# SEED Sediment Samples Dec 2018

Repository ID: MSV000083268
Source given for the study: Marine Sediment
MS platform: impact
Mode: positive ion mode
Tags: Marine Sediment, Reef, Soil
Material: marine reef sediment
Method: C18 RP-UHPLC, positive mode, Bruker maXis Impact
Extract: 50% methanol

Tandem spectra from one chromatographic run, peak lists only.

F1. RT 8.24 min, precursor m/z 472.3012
200.951 8
309.280 8
472.300 100

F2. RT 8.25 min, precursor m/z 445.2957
128.954 26
445.294 100

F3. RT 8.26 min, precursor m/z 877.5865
310.284 1
877.587 100

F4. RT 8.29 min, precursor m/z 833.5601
310.283 1
833.560 100

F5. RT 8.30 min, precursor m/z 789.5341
789.534 100

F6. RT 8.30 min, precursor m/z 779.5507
309.279 8
779.550 100

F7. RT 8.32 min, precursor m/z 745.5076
745.507 100

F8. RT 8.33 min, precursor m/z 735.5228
309.280 3
735.523 100

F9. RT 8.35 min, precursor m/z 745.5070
158.962 1
200.953 3
216.920 1
226.955 1
309.281 1
336.926 2
743.475 1
743.970 1
745.507 100

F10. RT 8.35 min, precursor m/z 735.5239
158.962 1
200.954 4
226.951 3
309.281 2
735.523 100

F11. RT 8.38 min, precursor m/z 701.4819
158.965 5
200.950 3
226.950 18
362.927 2
644.024 3
699.450 5
699.940 5
701.482 100

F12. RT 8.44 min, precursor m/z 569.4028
90.978 11
128.954 5
158.964 14
226.951 21
294.935 6
567.363 6
567.862 10
569.406 100

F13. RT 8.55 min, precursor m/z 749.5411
158.963 2
216.922 4
218.919 1
226.952 7
280.891 1
410.863 1
749.540 100

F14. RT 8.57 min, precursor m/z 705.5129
90.977 2
128.951 1
158.961 2
174.955 2
216.920 1
226.951 11
242.940 2
294.941 1
362.860 1
430.916 1
672.450 1
705.513 100

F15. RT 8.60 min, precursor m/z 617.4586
125.992 1
168.001 1
186.962 1
216.922 1
267.934 1
331.955 2
351.956 2
353.947 1
393.968 3
395.965 1
411.976 1
413.976 1
415.972 2
455.984 2
475.999 4
477.988 5
540.008 12
558.018 4
583.369 2
583.879 2
584.379 1
617.460 100

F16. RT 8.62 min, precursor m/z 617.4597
158.962 2
216.922 2
269.935 1
287.946 1
289.941 2
329.961 1
331.953 3
333.949 1
351.958 3
353.951 1
393.968 7
413.979 5
415.977 3
455.987 5
475.993 6
477.993 10
540.005 25
541.012 1
558.013 7
583.373 6
583.877 3
617.460 100

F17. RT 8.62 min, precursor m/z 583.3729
128.951 3
200.955 3
583.375 100

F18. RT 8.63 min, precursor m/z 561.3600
90.976 1
218.921 2
226.950 3
311.292 4
312.308 2
559.418 2
559.512 4
561.362 100

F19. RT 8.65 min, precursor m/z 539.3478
158.961 2
200.954 20
256.262 2
311.290 6
539.348 100

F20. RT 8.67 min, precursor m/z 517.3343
184.889 4
252.877 4
311.294 5
515.387 2
517.334 100

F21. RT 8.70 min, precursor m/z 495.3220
158.964 19
184.888 8
226.951 16
311.293 7
495.320 100

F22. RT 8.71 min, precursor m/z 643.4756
174.952 1
310.836 1
574.378 1
641.433 1
643.475 100

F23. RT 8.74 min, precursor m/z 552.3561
200.951 2
550.626 12
552.356 100

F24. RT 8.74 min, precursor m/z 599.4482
90.979 1
190.921 2
192.923 1
200.952 13
216.923 1
226.949 2
311.297 3
312.328 2
336.922 1
596.610 2
597.382 2
599.450 100

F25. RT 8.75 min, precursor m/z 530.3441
64.977 3
158.964 3
184.894 3
190.921 6
200.950 23
242.846 3
256.260 3
528.376 3
530.343 100

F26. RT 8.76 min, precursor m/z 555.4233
90.976 1
158.963 1
216.922 1
226.952 3
552.357 2
552.850 2
553.353 1
553.684 1
555.423 100

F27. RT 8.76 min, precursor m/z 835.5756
90.975 1
158.965 1
200.952 1
216.926 1
218.920 1
226.951 5
294.941 1
311.292 1
358.862 1
362.928 1
430.912 1
813.172 1
833.556 5
835.576 100

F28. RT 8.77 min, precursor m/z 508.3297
128.953 4
256.268 3
508.330 100

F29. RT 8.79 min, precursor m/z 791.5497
90.977 1
158.963 2
174.951 1
200.954 1
216.927 1
226.952 2
789.535 13
791.550 100

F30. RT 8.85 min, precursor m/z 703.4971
158.964 24
226.952 35
362.922 8
699.976 8
701.522 5
703.497 100

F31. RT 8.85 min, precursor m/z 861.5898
158.965 7
200.953 5
216.921 6
226.951 11
394.891 3
837.860 3
858.638 3
861.590 100

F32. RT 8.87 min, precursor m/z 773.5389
158.964 1
174.953 1
200.953 1
226.950 3
336.924 1
708.969 1
725.124 1
771.525 1
773.538 100

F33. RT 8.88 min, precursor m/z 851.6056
158.963 2
200.951 3
226.950 6
310.924 3
329.239 3
336.926 2
378.915 7
446.904 3
582.877 4
851.608 100

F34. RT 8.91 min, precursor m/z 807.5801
158.964 4
200.952 3
216.921 1
226.950 3
232.911 1
336.929 2
362.922 1
807.579 100

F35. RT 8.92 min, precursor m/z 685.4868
128.953 4
158.964 6
216.924 12
218.921 4
226.951 8
353.291 4
685.485 100

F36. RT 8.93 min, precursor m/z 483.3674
184.888 11
228.234 6
481.258 12
483.366 100

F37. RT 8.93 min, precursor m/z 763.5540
158.964 1
200.951 1
216.923 2
218.916 1
226.952 4
352.894 1
430.911 1
763.554 100

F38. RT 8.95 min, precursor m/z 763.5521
158.965 3
200.953 3
216.926 4
218.919 2
226.952 9
352.899 2
354.898 1
420.886 1
430.917 1
739.795 1
740.131 1
761.526 1
763.555 100

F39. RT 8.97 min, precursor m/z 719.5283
158.962 1
174.953 2
200.953 2
226.953 1
242.941 1
252.874 1
310.835 1
310.926 1
320.863 1
378.916 1
388.853 1
446.812 1
719.528 100

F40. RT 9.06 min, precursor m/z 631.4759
90.976 3
158.965 8
216.922 2
226.953 8
257.116 2
294.869 3
631.477 100

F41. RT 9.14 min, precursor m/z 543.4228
158.964 3
184.888 4
200.951 48
226.874 5
226.950 3
252.880 4
256.263 3
283.263 4
294.866 3
311.297 4
336.926 3
540.533 4
541.529 3
543.425 100

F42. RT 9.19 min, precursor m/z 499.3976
90.976 19
158.963 26
184.888 22
226.950 13
252.876 11
320.867 4
497.230 3
499.396 100

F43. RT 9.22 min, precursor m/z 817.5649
90.976 1
158.964 5
200.951 5
216.920 5
218.925 1
226.952 6
342.888 2
352.905 2
410.851 2
430.911 1
817.565 100

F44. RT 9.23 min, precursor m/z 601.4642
90.977 2
158.965 5
184.887 2
190.921 3
192.921 2
200.952 25
226.953 5
258.911 2
394.886 2
568.863 2
598.406 3
599.448 2
601.465 100

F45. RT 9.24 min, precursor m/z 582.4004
174.957 7
184.888 13
226.949 7
242.846 7
252.871 6
310.832 6
582.403 100

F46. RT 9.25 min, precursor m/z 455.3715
90.974 4
184.890 33
185.888 7
252.875 5
455.371 100

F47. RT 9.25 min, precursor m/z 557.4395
158.964 13
184.887 4
200.953 3
216.921 13
226.952 9
252.874 3
554.371 3
554.875 3
555.388 3
557.440 100

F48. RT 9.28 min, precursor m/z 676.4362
158.964 14
200.952 89
201.951 4
226.952 10
336.929 28
404.912 5
472.904 4
674.757 4
676.439 100

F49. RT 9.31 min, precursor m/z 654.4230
90.978 7
158.962 9
200.952 9
216.925 4
226.953 11
227.201 6
242.941 3
310.831 3
384.855 3
654.424 100

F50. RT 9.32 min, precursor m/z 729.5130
90.979 4
158.965 11
174.954 5
184.888 5
200.954 24
216.923 6
218.923 5
226.950 22
252.874 12
320.863 25
388.855 7
685.420 5
686.434 4
727.465 10
727.970 6
729.513 100

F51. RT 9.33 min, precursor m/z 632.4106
90.976 2
95.085 1
158.965 6
200.952 2
226.880 1
226.951 9
227.201 4
228.204 1
242.847 1
294.864 2
294.951 1
362.856 1
362.921 1
430.914 1
632.410 100

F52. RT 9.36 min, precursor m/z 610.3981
158.963 1
200.952 16
216.922 1
226.950 1
227.202 3
228.203 1
336.925 2
510.816 1
610.398 100

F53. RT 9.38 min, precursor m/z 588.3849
200.955 1
216.919 1
227.202 3
228.204 1
252.876 1
588.384 100

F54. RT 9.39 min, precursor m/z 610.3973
64.979 4
158.964 8
200.952 100
226.949 7
283.262 4
336.927 9
610.400 32

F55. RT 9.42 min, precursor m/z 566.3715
90.977 1
158.963 3
226.952 4
227.200 2
294.866 1
566.372 100

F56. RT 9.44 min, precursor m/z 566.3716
90.977 2
158.965 8
184.890 1
226.882 1
226.951 17
227.196 2
282.288 1
284.294 1
564.613 1
566.372 100

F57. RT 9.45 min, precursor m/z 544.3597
90.979 1
200.952 2
216.923 2
226.876 1
227.201 1
252.875 1
544.358 100

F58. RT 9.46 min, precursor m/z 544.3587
64.978 1
90.978 1
158.964 1
184.890 2
200.952 4
201.954 1
216.922 2
226.876 2
226.949 1
227.205 1
252.875 2
256.265 1
294.862 2
541.534 1
544.358 100

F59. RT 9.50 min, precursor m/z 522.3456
90.978 2
184.889 5
185.890 2
190.921 2
200.955 2
252.876 5
522.345 100

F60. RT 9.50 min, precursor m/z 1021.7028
158.964 1
216.918 1
226.951 6
227.200 1
546.834 1
1021.703 100
